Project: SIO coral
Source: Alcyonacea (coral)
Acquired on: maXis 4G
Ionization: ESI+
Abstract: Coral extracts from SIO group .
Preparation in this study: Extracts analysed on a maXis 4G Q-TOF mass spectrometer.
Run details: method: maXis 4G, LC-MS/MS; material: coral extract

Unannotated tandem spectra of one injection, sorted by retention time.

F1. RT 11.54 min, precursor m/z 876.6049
460.2197 <5>; 533.2518 <24>; 534.2549 <37>; 535.2588 <11>; 536.2608 <4>; 592.2649 <23>; 593.2711 <89>; 594.2754 <100>; 595.2781 <39>; 596.2819 <8>; 871.5654 <9>; 872.5746 <75>; 873.5755 <58>; 874.5809 <16>

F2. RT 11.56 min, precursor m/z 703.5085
181.0881 <6>; 236.0610 <12>; 350.1558 <6>; 421.2140 <8>; 479.2563 <7>; 591.3791 <21>; 592.3914 <8>; 683.3132 <8>; 701.5936 <5>; 701.7969 <7>; 703.5084 <100>

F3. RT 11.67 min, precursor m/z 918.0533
503.5061 <19>; 552.5601 <26>; 565.5366 <40>; 566.5385 <19>; 579.5610 <66>; 580.5641 <44>; 581.5679 <18>; 606.5613 <14>; 607.5703 <47>; 608.5715 <18>; 639.6122 <70>; 640.6158 <29>; 886.0090 <17>; 918.0533 <100>

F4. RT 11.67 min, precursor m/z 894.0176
131.0983 <6>; 538.5137 <9>; 539.4590 <8>; 539.5178 <100>; 540.5237 <43>; 541.5203 <9>; 543.5016 <4>; 570.5414 <6>; 571.5597 <4>; 583.5240 <7>; 584.5402 <5>; 614.5569 <6>; 615.5805 <9>; 894.0186 <31>

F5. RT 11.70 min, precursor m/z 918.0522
503.5039 <22>; 504.5067 <14>; 521.5208 <19>; 552.5557 <26>; 565.5337 <42>; 566.5392 <21>; 579.5576 <89>; 580.5612 <38>; 607.5684 <32>; 608.5718 <18>; 639.6093 <44>; 640.6143 <20>; 886.0042 <21>; 918.0516 <100>

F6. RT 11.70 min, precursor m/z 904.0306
492.5090 <14>; 519.5024 <18>; 520.5142 <34>; 521.5150 <21>; 538.5335 <21>; 547.5546 <15>; 563.5537 <15>; 565.5377 <21>; 591.5630 <27>; 606.6022 <18>; 623.6047 <25>; 625.5889 <19>; 902.0501 <14>; 904.0319 <100>

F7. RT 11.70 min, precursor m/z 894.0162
233.2920 <5>; 509.4411 <5>; 523.4741 <7>; 538.5044 <6>; 539.5183 <100>; 540.5225 <54>; 541.5259 <16>; 570.5541 <5>; 572.5789 <5>; 615.5754 <14>; 616.5784 <7>; 617.6019 <4>; 634.5275 <5>; 894.0134 <48>

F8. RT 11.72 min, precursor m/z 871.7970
533.3908 <35>; 534.3932 <11>; 592.4188 <48>; 593.4264 <100>; 594.4302 <35>; 595.4342 <8>; 871.7955 <76>

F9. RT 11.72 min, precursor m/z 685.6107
175.1791 <1>; 203.1800 <2>; 440.3073 <1>; 495.4016 <1>; 496.3915 <2>; 497.3948 <2>; 505.4635 <1>; 553.4790 <2>; 608.5493 <1>; 664.6230 <2>; 665.6283 <3>; 666.6396 <1>; 671.2800 <1>; 685.6100 <100>

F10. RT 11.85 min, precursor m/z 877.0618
460.4617 <2>; 533.5254 <7>; 534.5330 <13>; 535.5372 <5>; 592.5748 <19>; 593.5803 <66>; 594.5859 <100>; 595.5886 <48>; 596.5937 <8>; 597.5907 <2>; 872.0271 <7>; 873.0289 <80>; 874.0306 <60>; 875.0340 <20>

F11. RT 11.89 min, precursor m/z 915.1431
503.5068 <30>; 551.5386 <23>; 552.5604 <28>; 565.5350 <54>; 579.4757 <23>; 579.5598 <100>; 580.5668 <46>; 606.5607 <25>; 607.5646 <72>; 639.6105 <85>; 640.6095 <27>; 886.0026 <25>; 887.0179 <22>; 915.1392 <19>

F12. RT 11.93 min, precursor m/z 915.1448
311.2704 <18>; 351.2877 <17>; 480.4956 <21>; 503.5023 <33>; 552.5480 <25>; 565.5347 <51>; 566.5319 <16>; 579.5576 <100>; 580.5610 <32>; 607.5681 <73>; 608.5726 <19>; 639.6100 <80>; 640.6161 <43>; 886.0109 <30>

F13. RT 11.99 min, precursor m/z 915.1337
351.2851 <18>; 503.4979 <41>; 521.5151 <32>; 522.5173 <21>; 552.5532 <60>; 565.5258 <49>; 566.5357 <25>; 579.5487 <100>; 580.5546 <36>; 607.5602 <70>; 608.5657 <32>; 639.6023 <81>; 640.6077 <37>; 886.0012 <23>

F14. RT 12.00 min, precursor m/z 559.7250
239.2544 <7>; 557.5569 <5>; 559.7221 <100>

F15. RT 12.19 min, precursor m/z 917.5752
503.2406 <25>; 547.2283 <19>; 552.2706 <33>; 565.2429 <44>; 566.2424 <29>; 579.2558 <100>; 580.2626 <45>; 581.2646 <22>; 606.2483 <19>; 607.2521 <52>; 608.2567 <17>; 639.2797 <71>; 640.2780 <36>; 917.5737 <85>

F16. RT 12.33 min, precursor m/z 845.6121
235.0954 <19>; 279.0865 <24>; 280.0958 <14>; 297.0959 <18>; 503.2417 <14>; 504.2485 <15>; 565.2449 <27>; 673.4700 <17>; 733.4874 <15>; 734.4948 <11>; 785.5903 <22>; 842.6454 <28>; 843.6545 <22>; 845.6139 <100>

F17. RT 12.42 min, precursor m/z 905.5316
521.2356 <12>; 567.2145 <100>; 568.2161 <21>; 569.2136 <20>; 575.2673 <15>; 591.2618 <11>; 593.2606 <11>; 626.2257 <51>; 627.2340 <95>; 628.2363 <51>; 629.2324 <31>; 630.2372 <14>; 903.5615 <17>; 905.5348 <51>

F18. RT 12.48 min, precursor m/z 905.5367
557.2510 <4>; 567.2173 <58>; 568.2211 <24>; 569.2151 <22>; 570.2208 <8>; 575.2672 <9>; 626.2291 <45>; 627.2370 <100>; 628.2398 <45>; 629.2374 <26>; 630.2407 <8>; 631.2429 <5>; 903.5629 <7>; 905.5342 <49>

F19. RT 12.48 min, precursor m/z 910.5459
567.2184 <38>; 568.2195 <50>; 569.2172 <56>; 570.2161 <19>; 571.2134 <10>; 626.2270 <24>; 627.2361 <73>; 628.2351 <61>; 629.2363 <96>; 630.2376 <40>; 905.5308 <11>; 906.5367 <55>; 907.5362 <100>; 908.5367 <44>
